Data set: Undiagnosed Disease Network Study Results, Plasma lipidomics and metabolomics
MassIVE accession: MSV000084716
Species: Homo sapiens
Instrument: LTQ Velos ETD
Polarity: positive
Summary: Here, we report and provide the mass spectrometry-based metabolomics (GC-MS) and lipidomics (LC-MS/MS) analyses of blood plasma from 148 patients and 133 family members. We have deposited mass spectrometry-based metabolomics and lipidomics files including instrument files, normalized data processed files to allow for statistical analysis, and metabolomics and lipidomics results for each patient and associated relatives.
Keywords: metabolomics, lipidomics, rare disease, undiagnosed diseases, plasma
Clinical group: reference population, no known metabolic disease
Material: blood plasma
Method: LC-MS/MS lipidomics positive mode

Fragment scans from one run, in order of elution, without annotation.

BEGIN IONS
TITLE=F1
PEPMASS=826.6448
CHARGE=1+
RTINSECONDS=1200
767.5798 100
768.7210 92
808.7101 25
797.2849 25
766.6938 21
643.4758 18
462.4224 18
184.1841 8
464.3920 8
796.2909 8
END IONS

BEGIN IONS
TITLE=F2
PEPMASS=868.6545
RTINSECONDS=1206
810.6077 100
809.6396 8
808.5997 6
490.4550 5
464.3585 4
816.7155 3
END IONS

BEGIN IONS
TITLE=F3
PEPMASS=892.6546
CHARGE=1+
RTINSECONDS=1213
834.6900 100
761.6943 30
833.7165 8
760.7168 5
874.6553 5
END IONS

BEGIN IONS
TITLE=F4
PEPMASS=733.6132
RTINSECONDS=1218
184.0739 100
185.0776 25
186.0781 10
END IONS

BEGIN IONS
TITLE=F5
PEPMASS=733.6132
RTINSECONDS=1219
184.0555 100
185.0537 27
715.6747 18
186.0659 11
END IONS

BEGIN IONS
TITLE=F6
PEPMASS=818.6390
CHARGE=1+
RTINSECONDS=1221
760.6366 100
184.0156 21
759.6871 19
689.9063 9
758.7136 4
690.5529 4
END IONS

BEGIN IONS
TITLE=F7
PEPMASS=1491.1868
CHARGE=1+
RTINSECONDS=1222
943.6984 100
760.5991 78
731.6157 56
774.6395 10
943.0667 9
745.7294 4
END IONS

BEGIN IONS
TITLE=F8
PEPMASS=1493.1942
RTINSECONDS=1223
944.7798 100
945.7693 68
761.6973 59
732.7223 49
943.7959 46
760.6852 36
731.6952 34
762.7913 33
733.7842 23
775.7300 6
END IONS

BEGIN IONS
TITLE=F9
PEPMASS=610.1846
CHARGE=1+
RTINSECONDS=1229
355.0713 100
221.0852 33
285.0105 30
281.0519 23
149.0454 19
299.0628 17
400.9861 16
239.0958 12
267.0001 12
415.0381 11
END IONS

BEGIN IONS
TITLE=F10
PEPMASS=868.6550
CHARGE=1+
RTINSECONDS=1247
810.6274 100
809.6069 23
868.6474 16
808.6432 12
502.3751 5
464.3978 4
506.4191 3
END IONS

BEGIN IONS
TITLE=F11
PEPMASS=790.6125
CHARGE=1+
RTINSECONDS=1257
184.0740 100
185.0776 40
186.0783 37
187.0817 7
125.0001 3
END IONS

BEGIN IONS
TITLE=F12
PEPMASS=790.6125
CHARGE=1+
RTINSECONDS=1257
184.0560 100
185.0553 41
186.0523 39
649.5435 9
187.0633 9
747.5536 8
731.5802 5
END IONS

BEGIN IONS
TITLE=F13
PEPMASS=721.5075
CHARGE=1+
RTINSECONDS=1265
184.1264 100
703.5938 23
185.0872 21
597.6978 16
591.4213 10
596.8628 7
345.3313 6
480.7716 6
579.7660 6
270.2217 6
END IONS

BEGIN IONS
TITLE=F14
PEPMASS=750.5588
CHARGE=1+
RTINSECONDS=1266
184.0739 100
185.0776 24
146.9823 14
387.2904 11
186.0784 10
626.5245 7
604.5428 4
END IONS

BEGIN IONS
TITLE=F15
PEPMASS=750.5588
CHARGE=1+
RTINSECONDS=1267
625.6149 100
184.0959 93
626.6022 73
364.2675 35
185.0779 18
663.5060 16
387.2368 15
390.2929 12
732.7407 9
707.5670 9
END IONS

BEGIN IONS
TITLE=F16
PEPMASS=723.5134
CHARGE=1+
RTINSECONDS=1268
664.5021 100
599.6207 95
663.4600 41
705.5809 38
706.6211 34
625.5062 26
598.6545 25
184.1053 12
577.6809 12
714.8629 12
END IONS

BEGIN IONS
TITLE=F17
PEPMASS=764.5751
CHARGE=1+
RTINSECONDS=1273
378.2722 100
387.2861 44
404.2585 38
746.6238 26
183.9660 11
361.3935 8
603.6958 8
479.2103 7
623.6823 6
742.7752 5
END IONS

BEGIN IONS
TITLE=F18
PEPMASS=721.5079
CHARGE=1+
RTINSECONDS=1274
184.0738 100
185.0775 28
186.0781 16
END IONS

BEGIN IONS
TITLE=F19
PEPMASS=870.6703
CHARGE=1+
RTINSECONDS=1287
184.0738 100
308.0059 21
145.9471 5
266.0697 5
563.3936 4
END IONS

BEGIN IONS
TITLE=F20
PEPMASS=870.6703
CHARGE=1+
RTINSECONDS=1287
812.7169 100
811.7499 14
490.4183 9
810.7795 3
END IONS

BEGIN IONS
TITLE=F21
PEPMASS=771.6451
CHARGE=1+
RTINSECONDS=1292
184.0665 100
711.6396 27
753.7240 12
712.6296 7
710.6419 4
END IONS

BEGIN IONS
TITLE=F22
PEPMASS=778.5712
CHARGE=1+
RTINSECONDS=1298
390.3038 100
637.6036 78
389.3456 38
392.3090 34
393.3041 30
760.6454 27
734.6129 12
364.2659 12
394.2929 12
386.3177 11
END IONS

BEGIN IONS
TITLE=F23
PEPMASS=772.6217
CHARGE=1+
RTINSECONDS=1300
184.0830 100
631.6601 20
630.7040 11
185.0464 10
503.4062 3
END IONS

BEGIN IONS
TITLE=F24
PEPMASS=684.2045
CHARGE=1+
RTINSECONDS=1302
341.0193 100
359.0298 84
355.0715 63
221.0854 45
149.0455 34
225.0439 31
429.0904 30
285.0107 24
281.0522 18
400.9865 16
END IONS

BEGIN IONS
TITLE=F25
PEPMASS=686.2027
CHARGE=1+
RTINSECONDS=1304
343.0165 100
341.0190 97
361.0272 81
359.0295 81
149.0453 73
221.0851 68
357.0690 68
355.0712 54
225.0438 51
342.0189 50
END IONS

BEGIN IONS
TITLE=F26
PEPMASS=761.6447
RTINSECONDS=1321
184.0403 100
185.0815 27
743.7284 14
186.1293 11
END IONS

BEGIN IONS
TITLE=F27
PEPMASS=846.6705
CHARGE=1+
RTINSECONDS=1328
184.0738 100
146.9824 11
787.5540 10
663.5708 7
390.9297 6
317.6569 5
132.0880 5
505.7603 5
657.7017 5
460.1932 5
END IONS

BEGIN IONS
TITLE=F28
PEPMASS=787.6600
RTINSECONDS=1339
184.0287 100
185.0629 25
769.7488 16
186.0663 7
787.6531 7
768.7067 6
END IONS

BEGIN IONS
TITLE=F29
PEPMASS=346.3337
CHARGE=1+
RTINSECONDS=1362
272.3344 100
135.0865 23
97.1070 13
149.1490 12
81.0031 9
328.4024 8
111.1351 8
172.2122 7
98.1289 6
109.1291 6
END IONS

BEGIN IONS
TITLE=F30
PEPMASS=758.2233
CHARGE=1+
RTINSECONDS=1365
281.0521 100
299.0628 85
341.0192 69
149.0455 67
415.0381 63
359.0298 60
221.0853 51
355.0714 51
184.0740 43
225.0439 31
END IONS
